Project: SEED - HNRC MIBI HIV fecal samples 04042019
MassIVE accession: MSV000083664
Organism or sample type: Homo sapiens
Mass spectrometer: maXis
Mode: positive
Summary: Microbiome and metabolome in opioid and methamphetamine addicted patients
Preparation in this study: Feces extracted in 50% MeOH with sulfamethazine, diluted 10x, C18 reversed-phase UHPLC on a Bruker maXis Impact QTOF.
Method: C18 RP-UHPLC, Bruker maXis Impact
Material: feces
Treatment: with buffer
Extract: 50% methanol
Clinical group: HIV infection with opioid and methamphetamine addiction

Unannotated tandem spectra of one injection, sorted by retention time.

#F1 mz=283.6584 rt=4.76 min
strong (>30%): 109.0436 248.0313 266.0422
medium (5-30%): 110.0457 117.0695 140.0510 183.0560 205.0258 223.0356 226.0124 230.0199 241.0471 250.1565
weak (<5%): 91.0533 120.0807 138.0343 208.0005 267.0443

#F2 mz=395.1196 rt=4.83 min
strong (>30%): 98.0946 109.0460

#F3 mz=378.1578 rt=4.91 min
strong (>30%): 98.0056 155.0265 172.0412 229.0627 250.1572
medium (5-30%): 99.0083 100.0015 116.0148 117.0688 120.0793 154.0318 185.0731 203.0836 230.0654 251.1609 268.1680 285.1947 300.1363
weak (<5%): 91.0545 126.0364 129.0661 156.0284 375.2068

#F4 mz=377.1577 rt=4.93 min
strong (>30%): 98.0052 155.0263
medium (5-30%): 100.0010 117.0688 154.0315 172.0413 185.0739 203.0836 229.0624 250.1576 251.1603 268.1675 300.1355
weak (<5%): 99.0071 116.0158 120.0794 156.0294 285.1949

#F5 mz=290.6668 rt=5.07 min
strong (>30%): 140.0513 250.1560
medium (5-30%): 91.0529 117.0683 120.0797 129.0679 138.0359 141.0538 171.0927 197.0719 251.1594
weak (<5%): 70.9948 105.0688 142.0473 268.1672

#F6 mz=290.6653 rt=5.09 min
strong (>30%): 140.0506 250.1553
medium (5-30%): 91.0531 117.0680 120.0790 129.0680 141.0538 171.0926 197.0713 251.1583
weak (<5%): 70.9946 105.0682 138.0352 142.0470 268.1645

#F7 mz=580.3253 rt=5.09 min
strong (>30%): 140.0505 171.0924 197.0712 250.1555 268.1443 285.1919 296.1385
medium (5-30%): 89.0584 120.0786 124.0787 133.0838 138.0355 169.0770 172.0948 177.1099 195.0554 198.0741 199.0677 251.1566 266.1288 269.1474 270.1417 286.1951 297.1414 375.2015 392.2287 410.2387 411.2412
weak (<5%): 102.0669 141.0532 144.0754 146.0927 276.1340 580.3235

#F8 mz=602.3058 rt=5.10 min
strong (>30%): 432.2202 602.3066
medium (5-30%): 89.0585 102.0662 124.0793 133.0834 144.0738 146.0926 166.0868 177.1090 433.2251 600.2906
weak (<5%): 73.0280 80.0545 87.0425 113.0574 131.0697 137.0594 155.0985 168.1046 188.1007 190.1163 210.1141 221.1350 232.1239 349.1747 393.2029 415.1894 434.2236 437.2253 481.2612 525.2856 569.3056

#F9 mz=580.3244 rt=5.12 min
strong (>30%): 140.0508 171.0927 197.0712 250.1554 268.1447
medium (5-30%): 89.0592 120.0791 133.0835 195.0555 198.0737 251.1590 266.1274 269.1477 270.1412 285.1918 286.1949 296.1387 375.2024 392.2288 410.2370
weak (<5%): 102.0669 117.0686 124.0788 138.0352 141.0540 146.0920 169.0783 172.0955 199.0673 297.1413 411.2424

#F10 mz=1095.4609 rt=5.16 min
strong (>30%): 392.1943
medium (5-30%): 113.0577 241.0966 393.1973 394.1942 436.1832
weak (<5%): 156.0085 548.2342

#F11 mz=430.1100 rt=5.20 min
strong (>30%): 353.1157 354.1201 412.0990
medium (5-30%): 210.0685 267.0442 339.0989 373.0894 413.1009
weak (<5%): 146.0612 271.0973 355.1258

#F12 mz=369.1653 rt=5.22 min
strong (>30%): 98.0071 156.0492 213.0713
medium (5-30%): 91.0552 126.0377 157.0525 187.0913 250.1613 268.1720 284.1452
weak (<5%): 99.0105 117.0712 120.0820 138.0391 158.0450 251.1644

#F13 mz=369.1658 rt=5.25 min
strong (>30%): 98.0068 156.0492 213.0712
medium (5-30%): 117.0731 120.0817 126.0403 157.0523 158.0470 187.0920 250.1613 268.1721 284.1446
weak (<5%): 99.0118 138.0369 155.0299 251.1657

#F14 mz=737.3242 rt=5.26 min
strong (>30%): 187.0917 213.0714 284.1458 312.1411 426.1892
medium (5-30%): 133.0877 155.0288 156.0484 169.0804 266.1350 285.1492 286.1446 294.1306 313.1426 427.1919 507.2485
weak (<5%): 89.0602 98.0070 138.0385 146.0946 177.1140 188.1000 195.0609 214.0753 250.1622 314.1385 382.1989

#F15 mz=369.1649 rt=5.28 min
strong (>30%): 98.0068 155.0284 250.1612
medium (5-30%): 99.0094 117.0707 120.0814 138.0382 156.0483 169.0804 187.0913 195.0599 213.0709 251.1646 268.1714 284.1449
weak (<5%): 91.0555 100.0025 116.0174 129.0710 140.0537 266.1347 285.1977

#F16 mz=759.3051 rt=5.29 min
strong (>30%): 701.2626 759.3050
medium (5-30%): 573.2211 574.2235 702.2648 703.2645
weak (<5%): 529.2340 575.2227 586.2532 657.2727 704.2661

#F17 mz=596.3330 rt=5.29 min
strong (>30%): 89.0609 102.0685 124.0814 133.0869 144.0791 155.0291 177.1135 250.1612 284.1446 285.1977
medium (5-30%): 73.0290 80.0559 87.0452 98.0077 117.0927 134.0905 146.0952 155.0999 166.0917 168.1091 187.0906 188.1057 190.1210 213.0707 221.1378 251.1623 254.1452 268.1722 285.1493 287.1447 312.1416 375.2086 393.2164 410.2478 569.3229 596.3301

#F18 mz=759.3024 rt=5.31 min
strong (>30%): 701.2611 759.3022
medium (5-30%): 573.2189 574.2222 702.2644 703.2618
weak (<5%): 133.0860 575.2196 586.2520 704.2617

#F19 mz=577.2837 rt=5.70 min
strong (>30%): 311.1271
medium (5-30%): 142.9391 312.1301 313.1227
weak (<5%): 89.0603 133.0864 329.1374

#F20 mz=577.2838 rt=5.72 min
strong (>30%): 311.1266
medium (5-30%): 133.0854 142.9384 312.1294 313.1252
weak (<5%): 329.1387

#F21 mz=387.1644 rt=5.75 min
strong (>30%): 136.9215 154.9319
medium (5-30%): 172.9434 190.9535 305.1103 323.1186 341.1318 359.1413
weak (<5%): 147.1166 261.1758 325.2565

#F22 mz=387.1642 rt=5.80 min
strong (>30%): 136.9218 154.9328
medium (5-30%): 138.9181 172.9426 190.9527 305.1083 323.1204 341.1304 359.1423
weak (<5%): 261.1731 306.1125 324.1210 342.1342

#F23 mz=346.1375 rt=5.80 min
strong (>30%): 136.9217 154.9319 172.9430
medium (5-30%): 190.9543 305.1099 323.1209 341.1348
weak (<5%): 138.9194

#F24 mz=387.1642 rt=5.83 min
strong (>30%): 136.9221 154.9328 172.9433
medium (5-30%): 138.9173 190.9533 305.1100 323.1193 341.1325 359.1415
weak (<5%): 192.8798 243.1642 261.1740 306.1132

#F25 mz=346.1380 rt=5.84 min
strong (>30%): 136.9223 154.9319 172.9435
medium (5-30%): 190.9539 261.1739 305.1115 323.1184 341.1295
weak (<5%): 138.9187 174.9432 231.1012

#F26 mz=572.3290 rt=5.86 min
strong (>30%): 120.9570 289.1467 311.1276 522.3098
medium (5-30%): 89.0616 133.0861 142.9381 177.1129 290.1500 291.1564 493.3210 522.8161 523.3264
weak (<5%): 73.0308 124.0807 155.0720 166.0905 329.1334 431.2885 494.3159 570.2761

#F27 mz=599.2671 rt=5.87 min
strong (>30%): 311.1283
medium (5-30%): 89.0606 133.0855 142.9392 177.1124 312.1316 313.1249 599.2679
weak (<5%): 329.1381

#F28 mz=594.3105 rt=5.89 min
strong (>30%): 311.1280
medium (5-30%): 89.0612 133.0859 142.9382 177.1101 312.1326 544.3232
weak (<5%): 102.0681 124.0805 144.0772 313.1314 329.1364 544.8198 545.3231

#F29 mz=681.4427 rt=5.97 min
strong (>30%): 415.2856
medium (5-30%): 293.2223 416.2891 433.2960
weak (<5%): 357.2814 358.2857 413.2702 417.2886 434.3006

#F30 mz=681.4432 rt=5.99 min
strong (>30%): 415.2855
medium (5-30%): 133.0867 416.2887 433.2959
weak (<5%): 89.0603 177.1129 293.2226 357.2817 413.2699 417.2920 434.2996

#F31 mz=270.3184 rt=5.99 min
strong (>30%): 270.3161
medium (5-30%): 186.2232
weak (<5%): 121.0672 187.2272

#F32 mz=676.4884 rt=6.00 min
strong (>30%): 357.2816 415.2858
medium (5-30%): 89.0612 124.0817 133.0872 177.1139 339.2717 358.2853 375.2927 410.3297 413.2686 416.2863 433.2959
weak (<5%): 102.0685 117.0915 144.0785 146.0937 166.0910 359.2883

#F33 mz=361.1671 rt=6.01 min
strong (>30%): 98.0067 140.0538 197.0756
medium (5-30%): 117.0706 141.0567 171.0962 250.1611 268.1512
weak (<5%): 120.0817 142.0499 198.0785 251.1641

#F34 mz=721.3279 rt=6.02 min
strong (>30%): 171.0963 197.0759 268.1502 296.1452
medium (5-30%): 140.0538 172.0991 198.0788 269.1531 270.1479 297.1479 426.1886
weak (<5%): 250.1612 427.1915

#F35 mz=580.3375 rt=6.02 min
strong (>30%): 140.0533 171.0964 197.0760 250.1604 268.1503
medium (5-30%): 198.0793 251.1647 269.1528 285.1980 286.2018 296.1443 297.1470 311.1299 375.2075 392.2349 410.2481 411.2517
weak (<5%): 98.0077 120.0826 133.0859 142.9384 172.0993 199.0768 270.1476 312.1329 580.3358

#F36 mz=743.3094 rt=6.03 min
strong (>30%): 573.2200 743.3090
medium (5-30%): 574.2234
weak (<5%): 529.2291 575.2253

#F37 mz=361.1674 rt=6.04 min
strong (>30%): 98.0069 140.0540 197.0759
medium (5-30%): 117.0710 141.0570 171.0964 250.1613 268.1516
weak (<5%): 70.9963 91.0552 120.0816 142.0503 198.0788 251.1643

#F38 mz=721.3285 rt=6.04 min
strong (>30%): 140.0539 171.0963 197.0759 268.1503 296.1453
medium (5-30%): 172.0993 198.0789 250.1610 269.1533 297.1486 426.1888
weak (<5%): 98.0068 270.1482 427.1916

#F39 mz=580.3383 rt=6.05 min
strong (>30%): 140.0542 171.0963 197.0760 250.1622 268.1498 285.1988 296.1450 311.1296
medium (5-30%): 98.0061 142.9418 172.0997 198.0798 251.1650 269.1541 286.2033 297.1489 312.1341 375.2088 392.2372 410.2493
weak (<5%): 120.0825 133.0857 141.0576 195.0609 199.0747 270.1518 276.1410 411.2501

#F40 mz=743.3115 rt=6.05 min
strong (>30%): 573.2209 743.3099
medium (5-30%): 574.2238 741.2934
weak (<5%): 529.2306 575.2244
